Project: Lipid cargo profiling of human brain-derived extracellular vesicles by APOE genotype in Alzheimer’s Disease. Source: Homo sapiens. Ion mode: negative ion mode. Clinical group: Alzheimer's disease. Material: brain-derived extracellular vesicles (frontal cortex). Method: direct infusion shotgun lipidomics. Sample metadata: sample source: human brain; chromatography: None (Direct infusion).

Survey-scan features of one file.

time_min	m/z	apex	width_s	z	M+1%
0.03	621.359	5.5e5	3	-	-
0.03	611.098	2.8e5	4	-	-
0.03	623.355	1.7e5	3	-	-
0.04	576.956	6.3e4	6	-	-
0.04	729.531	5.4e4	3	-	-
0.07	901.630	6.3e4	35	-	-
0.08	807.555	9.0e4	5	-	-
0.08	842.936	6.4e4	5	-	-
0.08	681.526	5.9e4	13	-	-
0.10	874.611	1.3e5	17	-	-
0.10	828.542	6.8e4	25	-	-
0.10	947.517	6.3e4	6	-	-
0.10	720.862	5.6e4	8	-	-
0.10	652.385	5.6e4	7	-	-
0.10	839.566	4.9e5	81	-	-
0.10	876.627	2.2e5	21	-	-
0.10	806.549	1.5e5	8	-	-
0.10	772.552	1.3e5	75	-	-
0.10	901.549	9.5e4	13	-	-
0.10	873.681	8.1e4	26	-	-
0.10	659.949	7.8e4	7	-	-
0.10	709.373	7.8e4	58	-	-
0.10	828.580	7.2e4	12	-	-
0.10	660.543	6.3e4	18	-	-
0.10	808.529	5.7e4	7	-	-
0.10	678.437	5.7e4	4	-	-
0.10	909.643	5.4e4	5	-	-
0.11	619.418	1.4e5	14	-	-
0.11	721.505	7.1e4	37	-	-
0.11	794.604	6.4e4	32	-	-
0.11	899.513	6.2e4	4	-	-
0.11	914.543	5.4e4	34	-	-
0.12	700.503	1.1e5	39	-	-
0.12	559.954	7.2e4	16	-	-
0.12	875.614	6.6e4	21	-	-
0.12	867.524	5.2e4	17	-	-
0.12	591.404	5.1e4	15	-	-
0.13	914.588	7.5e4	42	-	-
0.13	798.554	6.9e4	12	-	-
0.13	739.536	6.6e4	8	-	-
0.13	565.335	5.3e4	19	-	-
0.13	581.330	5.2e4	6	-	-
0.13	815.529	5.2e4	15	-	-
0.13	918.545	5.1e4	12	-	-
0.14	811.534	3.1e5	83	-	-
0.14	914.642	1.6e5	31	-	-
0.14	745.505	1.3e5	32	-	-
0.14	728.013	1.2e5	17	-	-
0.14	826.562	9.6e4	9	-	-
0.14	736.489	8.5e4	7	-	-
0.14	703.522	7.3e4	79	-	-
0.14	715.005	6.9e4	28	-	-
0.14	604.518	6.3e4	32	-	-
0.15	801.550	2.3e5	66	-	-
0.15	905.661	1.8e5	34	-	-
0.15	630.542	1.5e5	24	-	-
0.15	684.609	1.3e5	15	-	-
0.15	833.521	1.2e5	33	-	-
0.15	881.522	7.2e4	24	-	-
0.15	805.505	7.0e4	34	-	-
0.15	756.557	6.6e4	16	-	-
0.15	696.375	6.5e4	21	-	-
0.15	676.385	6.2e4	24	-	-
0.15	799.534	6.1e4	73	-	-
0.15	583.289	5.7e4	87	-	-
0.15	763.572	5.6e4	13	-	-
0.15	860.676	5.5e4	9	-	-
0.15	845.614	5.4e4	7	-	-
0.15	729.385	5.3e4	3	-	-
0.15	801.514	5.2e4	24	-	-
0.15	806.573	5.2e4	17	-	-
0.16	864.573	2.1e5	40	-	-
0.16	731.489	6.4e4	34	-	-
0.16	697.612	6.0e4	53	-	-
0.16	914.506	6.0e4	16	-	-
0.16	788.584	5.6e4	16	-	-
0.16	813.586	5.6e4	7	-	-
0.16	832.516	5.6e4	5	-	-
0.17	913.584	1.4e5	18	-	-
0.17	910.556	1.4e5	29	-	-
0.17	772.521	6.2e4	13	-	-
0.17	957.792	6.1e4	20	-	-
0.17	678.364	5.9e4	10	-	-
0.17	872.568	5.5e4	9	-	-
0.17	677.493	5.3e4	4	-	-
0.17	846.662	1.2e5	12	-	-
0.17	680.577	9.7e4	53	-	-
0.17	768.517	8.9e4	24	-	-
0.17	868.608	8.2e4	46	-	-
0.17	742.500	7.3e4	17	-	-
0.17	773.555	6.6e4	10	-	-
0.17	610.284	6.1e4	58	-	-
0.17	903.610	5.4e4	21	-	-
0.17	860.534	5.4e4	44	-	-
0.18	818.536	1.3e5	42	-	-
0.18	685.593	1.2e5	43	-	-
0.18	814.527	1.1e5	57	-	-
0.18	711.481	1.0e5	9	2	80
0.18	748.503	1.0e5	12	-	-
0.18	863.615	7.7e4	13	-	-
0.18	838.597	7.7e4	13	-	-
0.18	765.529	7.2e4	15	-	-
0.18	763.528	7.2e4	6	-	-
0.18	559.288	5.3e4	9	-	-
0.19	784.516	8.1e4	50	-	-
0.19	594.380	6.4e4	15	-	-
0.19	739.536	5.6e4	5	-	-
0.20	743.489	6.9e4	48	-	-
0.21	797.535	6.2e4	34	-	-
0.21	699.982	5.3e4	14	-	-
0.23	772.517	6.6e4	37	-	-
0.23	727.530	5.4e4	7	-	-
0.23	722.515	5.2e4	8	-	-
0.23	652.481	5.1e4	7	-	-
0.23	733.260	2.3e5	73	-	-
0.24	681.505	1.0e5	62	-	-
0.24	653.494	7.4e4	70	-	-
0.24	736.990	5.8e4	24	-	-
0.25	674.369	5.6e4	45	-	-
0.25	602.177	5.5e4	6	-	-
0.30	762.508	7.7e4	27	1	59
0.30	851.530	6.1e4	8	-	-
0.30	653.303	1.4e5	86	-	-
0.30	734.264	9.8e4	18	-	-
0.30	934.541	9.7e4	68	-	-
0.30	821.520	9.2e4	25	-	-
0.30	668.577	6.3e4	6	-	-
0.30	681.580	5.9e4	20	-	-
0.30	930.537	5.8e4	23	-	-
0.30	717.529	5.7e4	10	-	-
0.30	648.354	5.7e4	56	-	-
0.30	752.561	5.6e4	7	-	-
0.30	781.523	5.3e4	31	-	-
0.31	698.288	1.2e5	26	-	-
0.31	651.478	1.0e5	53	-	-
0.31	725.478	9.2e4	37	-	-
0.31	710.625	7.1e4	35	-	-
0.31	581.277	6.1e4	29	-	-
0.31	950.535	5.4e4	11	-	-
0.32	599.322	6.4e4	25	-	-
0.32	798.554	6.3e4	9	-	-
0.32	585.436	5.9e4	11	-	-
0.33	848.655	5.4e4	7	-	-
0.34	808.529	6.4e4	13	-	-
0.35	826.562	8.5e4	18	-	-
0.35	727.494	6.6e4	31	-	-
0.35	896.568	6.1e4	27	-	-
0.35	838.525	5.3e4	14	-	-
0.35	850.639	5.2e4	34	-	-
0.36	699.481	7.2e4	33	-	-
0.36	620.358	5.8e4	34	-	-
0.37	656.577	1.1e5	33	-	-
0.37	619.919	9.6e4	76	-	-
0.37	736.489	5.7e4	18	-	-
0.43	973.438	5.4e4	7	-	-
0.44	723.983	7.9e4	47	-	-
0.44	825.310	6.7e4	40	-	-
0.44	602.178	6.2e4	15	-	-
0.44	881.503	5.8e4	23	-	-
0.44	749.533	6.2e4	18	-	-
0.44	776.438	5.9e4	7	-	-
0.44	752.561	5.9e4	7	-	-
0.44	947.469	5.4e4	14	-	-
0.46	585.436	5.4e4	24	-	-
0.47	823.535	8.6e4	41	-	-
0.47	742.335	5.9e4	23	-	-
0.47	696.375	5.6e4	5	-	-
0.47	594.381	5.5e4	9	-	-
0.49	819.539	7.9e4	36	-	-
0.49	826.562	7.4e4	12	-	-
0.50	756.558	5.3e4	9	-	-
0.51	780.534	6.4e4	15	-	-
0.51	815.530	5.3e4	17	-	-
0.51	699.982	5.3e4	7	-	-
0.52	659.521	8.2e4	38	-	-
0.52	848.655	7.3e4	11	-	-
0.52	654.561	5.9e4	26	-	-
0.53	863.615	5.8e4	12	-	-
0.55	886.512	5.1e4	16	-	-
0.63	736.489	5.4e4	5	-	-
0.65	670.593	5.6e4	5	-	-
0.65	626.530	5.5e4	13	1	57
0.65	788.584	5.4e4	16	-	-
0.65	631.546	5.4e4	17	-	-
0.65	901.630	5.3e4	6	-	-
0.66	729.385	6.5e4	4	-	-
0.67	581.330	5.5e4	64	-	-
0.68	729.529	5.5e4	12	-	-
0.69	681.526	5.4e4	12	-	-
0.70	947.516	5.4e4	4	-	-
0.71	594.380	5.6e4	18	-	-
0.71	647.467	5.5e4	8	-	-
0.73	659.949	6.2e4	3	-	-
0.77	918.670	1.1e5	3	-	-
0.77	715.005	6.9e4	32	-	-
0.77	736.489	6.2e4	35	2	98
0.78	804.542	2.5e5	3	-	-
0.78	851.530	9.8e4	5	-	-
0.78	826.562	8.0e4	8	-	-
0.78	914.507	7.8e4	42	-	-
0.78	682.396	7.4e4	17	-	-
0.78	863.615	6.7e4	16	-	-
0.78	856.500	6.7e4	75	-	-
0.78	591.405	6.1e4	10	-	-
0.78	592.951	5.9e4	30	-	-
0.78	737.496	9.8e4	28	-	-
0.78	844.610	9.7e4	16	-	-
0.78	717.529	7.1e4	58	-	-
0.78	921.853	6.5e4	30	-	-
0.78	765.529	5.2e4	28	-	-
0.81	642.948	6.1e4	3	-	-
0.82	670.593	5.8e4	8	-	-
0.84	826.561	6.8e4	7	-	-
0.84	852.507	6.4e4	49	-	-
0.84	858.626	5.3e4	4	-	-
0.85	858.551	5.2e4	8	-	-
0.86	909.553	2.7e5	80	-	-
0.86	684.589	2.7e5	5	-	-
0.86	892.537	2.2e5	73	-	-
0.86	862.612	1.5e5	9	-	-
0.86	942.811	8.9e4	67	1	57
0.86	798.554	7.7e4	35	-	-
0.86	922.659	7.2e4	48	-	-
0.86	781.523	6.8e4	10	-	-
0.86	875.660	6.4e4	6	-	-
0.86	780.571	6.1e4	4	-	-
0.86	845.569	6.0e4	48	-	-
0.86	752.562	6.0e4	26	-	-
0.86	957.792	6.0e4	10	-	-
0.86	873.681	5.7e4	15	-	-
0.86	754.578	5.4e4	7	-	-
0.86	729.228	5.3e4	13	-	-
0.86	660.544	5.2e4	3	-	-
0.87	918.667	1.4e5	42	-	-
0.87	850.526	1.3e5	10	-	-
0.87	850.562	1.3e5	39	-	-
0.87	798.533	1.3e5	3	-	-
0.87	874.585	7.1e4	7	-	-
0.87	808.529	6.8e4	17	-	-
0.87	756.557	6.8e4	12	-	-
0.87	801.514	5.7e4	47	-	-
0.87	604.517	5.2e4	17	-	-
0.89	727.494	5.3e4	17	-	-
0.89	671.467	5.2e4	13	-	-
0.90	880.500	1.2e5	68	-	-
0.90	778.541	1.1e5	29	-	-
0.90	819.522	9.9e4	34	-	-
0.90	860.534	6.0e4	30	-	-
0.90	992.927	6.0e4	12	-	-
0.90	775.938	5.2e4	6	2	95
0.91	699.480	6.7e4	21	-	-
0.91	692.945	6.6e4	9	-	-
0.92	642.948	6.2e4	19	-	-
0.94	712.488	1.6e5	42	-	-
0.94	737.998	9.8e4	9	-	-
0.94	826.562	8.6e4	5	-	-
0.94	851.530	7.3e4	29	-	-
0.94	875.661	6.9e4	3	-	-
0.94	654.364	6.2e4	75	-	-
0.94	854.557	5.8e4	14	-	-
0.94	697.612	5.7e4	4	-	-
0.94	699.982	5.7e4	10	-	-
0.95	581.277	5.6e4	13	-	-
0.99	686.272	9.2e4	75	-	-
0.99	626.530	7.1e4	4	-	-
0.99	825.310	5.3e4	35	-	-
1.00	867.598	1.8e5	81	-	-
1.00	803.530	1.5e5	15	-	-
1.00	843.598	8.5e4	16	-	-
1.00	721.505	8.2e4	22	-	-
1.00	749.534	7.7e4	41	-	-
1.00	828.505	6.6e4	31	-	-
1.00	899.513	6.3e4	61	-	-
1.00	682.396	6.0e4	12	-	-
1.00	898.546	5.8e4	10	-	-
1.00	868.953	5.7e4	4	-	-
1.00	670.593	5.5e4	25	-	-
1.00	676.385	5.3e4	18	-	-
1.00	968.947	5.2e4	7	-	-
1.01	692.380	6.1e4	75	-	-
1.01	704.380	5.2e4	5	-	-
1.02	965.563	6.1e4	83	-	-
1.02	594.381	5.6e4	4	-	-
1.02	779.545	5.6e4	26	-	-
1.02	727.494	5.4e4	4	-	-
1.02	637.356	5.4e4	15	-	-
1.04	809.519	9.7e4	13	-	-
1.04	743.489	7.0e4	14	-	-
1.05	782.536	9.8e4	78	1	52
1.05	808.513	8.4e4	72	-	-
1.05	881.503	6.6e4	36	-	-
1.05	896.568	6.0e4	35	-	-
1.05	744.484	5.9e4	14	-	-
1.05	792.939	5.4e4	13	-	-
1.05	845.569	5.1e4	34	-	-
1.05	772.517	6.4e4	18	-	-
1.05	788.584	5.4e4	14	-	-
1.06	795.520	8.1e4	51	-	-
1.06	788.509	6.0e4	22	-	-
1.06	848.656	5.5e4	25	-	-
1.07	834.567	1.8e5	73	-	-
1.07	727.510	1.5e5	42	-	-
1.07	862.556	1.2e5	14	-	-
1.07	794.604	6.1e4	30	-	-
1.07	638.369	6.0e4	18	-	-
1.07	868.609	5.7e4	26	-	-
1.07	654.562	5.4e4	12	-	-
1.08	851.566	9.5e4	18	-	-
1.08	813.586	7.8e4	47	-	-
1.08	631.546	6.7e4	18	-	-
1.08	740.014	5.8e4	39	-	-
1.08	947.517	5.3e4	21	-	-
1.08	806.573	5.3e4	6	-	-
1.08	764.560	5.3e4	9	-	-
1.09	591.404	5.8e4	14	-	-
1.09	631.510	5.5e4	61	-	-
1.11	797.535	6.0e4	17	-	-
1.11	727.530	5.5e4	21	-	-
1.12	868.537	8.8e4	13	-	-
1.12	609.951	8.5e4	14	-	-
1.12	736.407	7.7e4	15	-	-
1.12	865.505	7.4e4	15	-	-
1.12	872.568	6.1e4	18	-	-
1.12	780.534	5.1e4	12	-	-
1.12	685.612	6.0e4	24	-	-
1.12	772.524	5.2e4	3	-	-
1.13	664.385	5.2e4	6	-	-
1.13	763.571	5.2e4	15	-	-
1.14	776.561	1.1e5	28	-	-
1.14	729.228	6.8e4	30	3	70
1.14	880.612	5.9e4	12	-	-
1.14	886.512	5.3e4	3	-	-
1.14	592.951	5.2e4	7	-	-
1.14	559.288	5.2e4	6	-	-
1.16	668.966	1.2e5	4	-	-
1.17	618.968	8.8e4	4	-	-
1.18	919.677	6.1e4	15	-	-
1.19	805.524	6.5e4	43	-	-
1.19	793.559	5.5e4	6	-	-
1.22	610.284	5.9e4	20	-	-
1.23	812.583	1.1e5	46	-	-
1.23	752.561	5.6e4	40	-	-
1.23	779.545	5.2e4	4	-	-
1.24	794.604	7.9e4	18	-	-
1.26	727.494	5.4e4	9	-	-
1.28	807.553	6.4e4	17	-	-
1.28	780.571	5.3e4	14	-	-
1.29	826.562	8.4e4	42	-	-
1.30	780.535	6.4e4	32	-	-
1.31	881.503	5.7e4	11	-	-
1.31	715.005	5.5e4	15	-	-
1.31	852.507	5.5e4	20	-	-
1.32	742.942	5.2e4	16	-	-
1.38	568.971	2.0e5	4	-	-
1.38	668.966	1.7e5	3	-	-
1.38	618.968	1.6e5	4	-	-
1.38	718.962	1.4e5	3	-	-
1.38	768.959	1.3e5	5	-	-
1.38	868.953	1.3e5	3	-	-
1.38	968.947	1.1e5	6	-	-
1.38	934.945	9.3e4	4	-	-
1.38	834.951	8.0e4	5	-	-
1.38	592.951	6.8e4	5	-	-
1.38	576.956	5.2e4	5	-	-
1.39	657.366	5.4e4	5	-	-
1.39	806.573	5.3e4	13	-	-
1.46	780.571	5.5e4	12	-	-
1.46	670.593	5.3e4	7	-	-
1.46	881.522	5.3e4	5	-	-
1.52	618.968	6.9e4	5	-	-
1.52	764.560	5.4e4	17	-	-
1.60	743.489	6.1e4	28	-	-
1.61	762.508	5.3e4	16	-	-
1.62	711.982	6.4e4	15	-	-
1.62	875.614	5.8e4	13	-	-
1.62	797.568	5.4e4	20	-	-
1.63	736.990	6.1e4	9	-	-
1.63	801.514	5.2e4	13	-	-
1.64	828.579	6.5e4	28	-	-
1.67	872.567	5.8e4	5	-	-
1.70	848.656	6.6e4	24	-	-
1.70	699.982	6.3e4	14	-	-
1.70	788.509	5.9e4	27	-	-
1.70	740.013	5.7e4	8	-	-
1.70	739.535	5.5e4	23	-	-
1.71	618.968	6.3e4	5	-	-
1.73	685.612	7.0e4	23	-	-
1.75	794.571	7.3e4	49	-	-
1.75	827.524	5.5e4	5	-	-
1.75	797.535	5.2e4	14	-	-
1.75	626.530	5.1e4	6	-	-
1.80	676.385	7.8e4	9	-	-
1.80	565.440	6.8e4	10	-	-
1.80	711.309	6.4e4	18	-	-
1.80	568.971	5.9e4	4	-	-
1.80	873.681	5.7e4	88	-	-
1.80	807.504	5.5e4	27	-	-
1.81	642.948	5.7e4	29	-	-
1.81	881.503	5.2e4	17	-	-
1.84	572.310	9.5e4	15	-	-
